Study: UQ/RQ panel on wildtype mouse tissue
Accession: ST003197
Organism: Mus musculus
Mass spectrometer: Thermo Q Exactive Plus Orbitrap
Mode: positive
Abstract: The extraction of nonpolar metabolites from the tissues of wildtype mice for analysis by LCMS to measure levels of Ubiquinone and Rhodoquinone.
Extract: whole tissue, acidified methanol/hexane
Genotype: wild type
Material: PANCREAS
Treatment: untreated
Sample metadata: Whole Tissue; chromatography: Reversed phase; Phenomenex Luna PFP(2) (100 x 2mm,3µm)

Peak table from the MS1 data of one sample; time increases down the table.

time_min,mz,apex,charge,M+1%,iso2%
4.94,913.720,3.8e4,1,42,-
4.94,747.521,1.8e4,-,-,-
4.95,917.669,3.8e4,-,-,-
4.95,718.665,2.9e4,-,-,-
4.95,790.627,2.4e4,-,-,-
4.95,774.587,1.7e4,-,-,-
4.95,834.723,1.7e4,-,-,-
4.95,686.541,1.6e4,-,-,-
4.95,727.511,1.6e4,-,-,-
4.96,737.539,2.6e4,-,-,-
4.96,680.589,2.3e4,1,61,-
4.96,701.506,2.0e4,-,-,-
4.96,839.666,1.6e4,-,-,-
4.96,709.386,1.5e4,-,-,-
4.96,685.541,1.5e4,-,-,-
4.96,661.496,1.4e4,-,-,-
4.97,757.590,1.5e4,-,-,-
4.98,886.744,2.8e4,-,-,-
4.98,731.406,2.6e4,-,-,-
4.98,672.523,2.5e4,-,-,-
4.98,896.726,2.3e4,-,-,-
4.98,653.642,2.2e4,-,-,-
4.98,891.693,2.2e4,-,-,-
4.98,611.353,2.0e4,-,-,-
4.98,825.680,2.0e4,1,78,-
4.98,878.753,1.7e4,-,-,-
4.98,929.721,1.7e4,-,-,-
4.98,758.592,1.6e4,-,-,-
4.99,639.664,4.2e4,1,23,-
4.99,937.743,3.0e4,-,-,-
4.99,835.567,2.7e4,-,-,-
4.99,814.649,2.6e4,-,-,-
4.99,917.701,2.6e4,-,-,-
4.99,865.678,1.9e4,-,-,-
4.99,796.670,1.8e4,-,-,-
4.99,866.702,1.5e4,-,-,-
5.00,922.764,3.0e4,1,71,-
5.00,664.670,2.6e4,1,46,-
5.00,897.750,2.5e4,-,-,-
5.00,732.559,2.0e4,-,-,-
5.00,763.610,1.5e4,-,-,-
5.00,683.380,1.4e4,-,-,-
5.00,859.701,1.4e4,-,-,-
5.01,642.605,3.9e4,1,45,-
5.01,621.545,3.7e4,-,-,-
5.01,766.654,3.3e4,1,66,-
5.01,749.541,1.4e4,-,-,-
5.02,687.395,3.9e4,-,-,-
5.02,772.630,3.6e4,-,-,-
5.02,801.472,3.5e4,1,44,-
5.02,828.648,3.4e4,1,77,-
5.02,792.677,3.3e4,-,-,-
5.02,765.518,2.9e4,-,-,-
5.02,927.732,2.9e4,-,-,-
5.02,753.527,2.8e4,-,-,-
5.02,901.713,2.3e4,1,90,-
5.02,943.725,2.1e4,1,67,-
5.02,740.643,1.7e4,1,72,-
5.02,654.638,1.5e4,-,-,-
5.03,676.578,3.4e4,-,-,-
5.03,833.599,3.4e4,1,57,-
5.03,935.714,3.2e4,1,71,-
5.03,796.538,2.7e4,-,-,-
5.03,800.480,2.6e4,-,-,-
5.03,648.856,2.5e4,-,-,-
5.03,745.598,2.3e4,-,-,-
5.03,915.707,2.3e4,-,-,-
5.03,902.702,2.1e4,-,-,-
5.03,767.529,1.9e4,1,72,-
5.03,765.510,1.9e4,-,-,-
5.03,953.736,1.8e4,-,-,-
5.03,898.752,1.8e4,-,-,-
5.03,856.681,1.5e4,-,-,-
5.04,705.549,4.2e4,-,-,-
5.04,857.673,2.7e4,-,-,-
5.04,799.476,2.5e4,-,-,-
5.04,706.543,2.3e4,-,-,-
5.04,728.569,2.2e4,-,-,-
5.04,648.406,2.1e4,-,-,-
5.04,654.646,2.0e4,1,37,-
5.04,704.530,2.0e4,-,-,-
5.04,693.681,2.0e4,1,48,-
5.04,854.694,1.8e4,-,-,-
5.04,855.173,1.6e4,-,-,-
5.05,696.632,3.1e4,1,39,-
5.05,687.590,2.2e4,-,-,-
5.05,658.509,2.0e4,-,-,-
5.05,732.675,2.0e4,1,56,-
5.05,790.615,1.7e4,-,-,-
5.06,907.668,3.2e4,-,-,-
5.06,884.707,3.1e4,-,-,-
5.06,936.735,2.6e4,-,-,-
5.06,649.453,2.1e4,1,50,-
5.06,772.110,1.8e4,1,46,-
5.07,841.695,3.8e4,-,-,-
5.07,796.660,3.5e4,-,-,-
5.07,730.557,1.9e4,-,-,-
5.07,871.718,1.7e4,-,-,-
5.08,939.758,2.1e4,-,-,-
5.08,763.610,1.4e4,-,-,-
